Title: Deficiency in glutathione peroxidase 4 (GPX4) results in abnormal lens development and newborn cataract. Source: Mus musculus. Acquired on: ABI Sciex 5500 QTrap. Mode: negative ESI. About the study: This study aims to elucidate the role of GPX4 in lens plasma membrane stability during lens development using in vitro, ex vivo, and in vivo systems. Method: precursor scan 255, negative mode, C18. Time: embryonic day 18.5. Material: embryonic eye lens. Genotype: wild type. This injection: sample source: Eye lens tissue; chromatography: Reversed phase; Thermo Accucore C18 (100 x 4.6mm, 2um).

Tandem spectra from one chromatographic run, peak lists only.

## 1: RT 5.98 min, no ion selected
++++ (>60%)	322.4, 341.7, 551.7
+++ (25-60%)	353.6, 359.0, 387.1, 389.9, 480.8, 524.0, 531.2, 540.0
++ (5-25%)	301.2, 314.3, 366.5, 398.7, 423.6, 428.1, 445.5, 491.8, 794.3

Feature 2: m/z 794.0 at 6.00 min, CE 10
++++ (>60%)	793.8
+++ (25-60%)	368.9, 371.1, 415.0, 454.0, 456.9, 457.9, 500.0, 502.0, 521.9, 529.8, 546.0, 569.9, 573.8, 589.9, 593.8, 629.9, 646.0, 733.8, 794.3
++ (5-25%)	431.9, 434.9, 496.9, 537.9, 554.0, 587.9, 606.0, 653.8

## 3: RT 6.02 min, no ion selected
++++ (>60%)	314.8, 540.0
+++ (25-60%)	302.8, 335.0, 359.1, 405.7, 480.2, 531.9
++ (5-25%)	343.9, 378.0, 386.0, 396.0, 422.6, 501.2, 537.0

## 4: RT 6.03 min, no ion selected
++++ (>60%)	338.9, 371.1, 480.3
+++ (25-60%)	341.7, 358.6, 398.6, 411.7
++ (5-25%)	305.0, 322.8, 378.3, 402.3, 432.4, 446.4, 457.8, 552.4, 606.5, 660.4, 762.2, 768.6
+ (<5%)	531.5

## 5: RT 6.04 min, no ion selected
++++ (>60%)	321.4, 333.0, 358.6, 463.0
+++ (25-60%)	339.6, 380.0, 384.2, 418.9, 511.3, 557.0, 585.2
++ (5-25%)	342.8, 400.5, 457.8, 506.3, 541.4, 649.5

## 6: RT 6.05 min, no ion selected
++++ (>60%)	323.4, 359.4, 540.4
+++ (25-60%)	339.0, 400.2, 480.7
++ (5-25%)	314.7, 418.7, 440.0, 456.0, 513.2, 533.0, 556.8, 589.6, 595.2, 694.5
+ (<5%)	406.5, 453.0, 494.5

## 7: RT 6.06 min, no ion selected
++++ (>60%)	303.0, 341.8, 359.0, 370.6
+++ (25-60%)	355.1, 462.3, 541.6
++ (5-25%)	319.1, 399.2, 406.4, 418.2, 428.9, 439.5, 467.4, 490.0, 505.8, 688.8, 743.2

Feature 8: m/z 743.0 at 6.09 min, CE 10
++++ (>60%)	558.9, 742.9
+++ (25-60%)	401.0, 410.9, 426.9, 446.9, 458.9, 498.9, 518.9, 529.0, 532.9, 538.9, 578.9, 642.9, 702.9, 722.8
++ (5-25%)	332.9, 390.9, 404.9, 420.9, 428.1, 440.9, 454.9, 478.9, 490.9, 512.9, 515.0, 662.8

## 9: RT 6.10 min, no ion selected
++++ (>60%)	358.5
+++ (25-60%)	302.3, 452.2
++ (5-25%)	314.9, 322.0, 384.0, 424.7, 428.6, 480.2, 512.0, 540.4

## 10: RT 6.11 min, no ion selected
++++ (>60%)	359.0
+++ (25-60%)	408.4, 453.0, 463.9, 540.2, 631.0
++ (5-25%)	301.9, 319.0, 337.8, 342.6, 386.9, 406.0, 445.2, 470.1, 491.3, 960.7

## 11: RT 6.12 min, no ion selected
++++ (>60%)	342.8, 407.4
+++ (25-60%)	315.0, 322.8, 346.6, 358.3, 378.9, 399.3, 480.7, 533.9, 579.6
++ (5-25%)	303.2, 395.0, 418.6, 446.0, 539.6, 771.0

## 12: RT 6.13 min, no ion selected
++++ (>60%)	540.1
+++ (25-60%)	339.2, 387.8, 397.8, 662.7
++ (5-25%)	302.9, 321.2, 343.0, 358.3, 371.8, 383.0, 406.0, 415.0, 422.0, 429.0, 461.2, 491.2, 504.8, 516.1, 531.8, 552.2, 558.5, 584.4, 605.5
+ (<5%)	480.3, 755.5

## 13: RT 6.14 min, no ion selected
++++ (>60%)	300.1, 358.9, 513.0, 540.4
+++ (25-60%)	338.7, 362.7, 397.9, 442.5, 481.0, 489.8, 556.9, 664.6, 698.4
++ (5-25%)	324.0, 474.8, 506.0, 531.7

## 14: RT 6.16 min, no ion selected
++++ (>60%)	358.8
+++ (25-60%)	321.3, 445.4, 539.9
++ (5-25%)	327.0, 340.0, 368.6, 378.0, 382.9, 398.9, 419.2, 429.0, 458.8, 470.9, 532.0, 670.0
+ (<5%)	314.5, 413.5, 872.5

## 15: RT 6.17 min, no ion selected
++++ (>60%)	378.0
+++ (25-60%)	302.1, 354.9, 386.0, 403.8, 533.0
++ (5-25%)	319.4, 364.0, 399.4, 418.2, 445.2, 449.7, 482.0, 487.8, 524.3, 540.2, 620.0, 667.1, 747.5

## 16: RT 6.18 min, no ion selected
++++ (>60%)	302.5, 358.5, 374.0, 540.0, 633.5
+++ (25-60%)	312.9, 338.8, 380.2, 407.5, 458.4, 531.8, 536.0
++ (5-25%)	320.5, 325.3, 354.5, 424.7, 479.5, 487.4, 552.2, 721.4

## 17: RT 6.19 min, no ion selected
++++ (>60%)	358.7, 386.5, 540.1
+++ (25-60%)	326.4, 338.5, 343.8, 380.3, 418.9, 427.1, 498.6, 624.0
++ (5-25%)	334.2, 366.7, 371.2, 398.8, 406.7, 492.5, 552.7

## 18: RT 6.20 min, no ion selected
++++ (>60%)	358.9
+++ (25-60%)	302.8, 313.7, 319.4, 340.7, 400.8
++ (5-25%)	337.9, 444.6, 456.5, 480.0, 485.6, 492.0, 854.9
+ (<5%)	579.5

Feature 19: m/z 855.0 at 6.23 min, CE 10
++++ (>60%)	482.9, 630.9, 694.9, 854.8
+++ (25-60%)	319.0, 321.1, 325.1, 359.0, 386.0, 396.9, 416.9, 427.0, 438.9, 440.9, 510.9, 550.9, 570.9, 592.9, 594.8, 611.0, 651.0, 654.8, 665.0, 668.9, 690.8, 735.0, 774.8, 794.9

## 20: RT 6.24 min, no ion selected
++++ (>60%)	342.8, 358.8, 429.2
+++ (25-60%)	322.2, 353.0, 407.0, 446.0, 457.2, 467.0, 486.2, 490.4, 510.9
++ (5-25%)	302.0, 314.8, 379.2, 419.6, 480.7, 540.6, 553.3

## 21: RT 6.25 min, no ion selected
++++ (>60%)	358.9
+++ (25-60%)	301.6, 327.3, 339.0, 363.2, 383.8, 418.0, 522.0, 540.2
++ (5-25%)	313.4, 323.2, 343.0, 372.0, 376.0, 379.1, 400.0, 480.2, 533.7, 634.2, 660.0, 667.7, 685.2, 754.8
+ (<5%)	405.5

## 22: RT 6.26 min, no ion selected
++++ (>60%)	588.4, 666.9
+++ (25-60%)	338.8, 358.9, 409.6
++ (5-25%)	302.8, 313.8, 366.2, 378.6, 398.7, 418.4, 427.8, 453.0, 464.6, 565.1, 606.2, 636.5
+ (<5%)	356.0, 403.3, 551.5

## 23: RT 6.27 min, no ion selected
++++ (>60%)	301.1, 323.2, 359.5, 513.0
+++ (25-60%)	314.5, 403.2, 540.4, 579.2, 600.4, 667.6, 720.6
++ (5-25%)	330.6, 366.2, 480.5, 493.8, 638.0

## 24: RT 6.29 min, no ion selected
++++ (>60%)	321.2, 360.7, 532.7
+++ (25-60%)	344.5, 400.5, 427.2, 453.0, 540.7, 578.2, 667.7
++ (5-25%)	314.4, 354.3, 367.7, 380.4, 474.0, 511.5, 580.0, 608.0, 639.4
+ (<5%)	674.5

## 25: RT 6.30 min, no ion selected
++++ (>60%)	354.4, 477.4, 667.9
+++ (25-60%)	313.7, 323.0, 339.2, 399.4, 417.3
++ (5-25%)	369.0, 384.8, 440.8, 450.0, 486.5, 509.2, 520.5, 579.8, 723.6, 736.2
+ (<5%)	711.5

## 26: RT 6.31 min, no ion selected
++++ (>60%)	667.6
+++ (25-60%)	357.9, 383.1
++ (5-25%)	340.0, 378.3, 446.3, 516.4, 531.9
+ (<5%)	301.4, 398.8, 404.2, 425.4, 441.2, 467.6, 487.2, 504.4, 540.4, 562.6, 637.6, 713.7

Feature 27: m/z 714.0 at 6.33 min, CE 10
++++ (>60%)	713.9
+++ (25-60%)	282.2, 394.9, 428.9, 457.0, 500.9, 509.9, 529.9, 549.9, 565.8, 633.9, 673.8, 693.9
++ (5-25%)	318.1, 334.0, 356.9, 396.9, 424.1, 461.9, 470.0, 484.0, 490.0, 505.9, 522.8, 533.9, 613.9, 654.0, 695.9

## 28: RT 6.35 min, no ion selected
++++ (>60%)	667.7
+++ (25-60%)	358.3
++ (5-25%)	313.2, 384.0, 400.8, 410.7, 448.5, 467.4, 540.9
+ (<5%)	322.6, 339.1, 432.0, 443.5, 462.8, 532.5, 594.0, 972.4

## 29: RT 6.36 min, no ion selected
++++ (>60%)	667.7
++ (5-25%)	313.8, 319.2, 323.0, 338.6, 359.0, 378.7, 412.6, 443.0, 461.1, 494.0, 540.1, 702.8
+ (<5%)	362.0, 452.7, 480.2, 522.0, 598.4, 854.4

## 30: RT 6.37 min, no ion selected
++++ (>60%)	667.3
++ (5-25%)	315.0, 358.4, 379.6, 399.0, 426.6
+ (<5%)	301.2, 322.6, 339.2, 402.9, 443.1, 478.9, 484.7, 504.9, 517.3, 540.8, 625.7
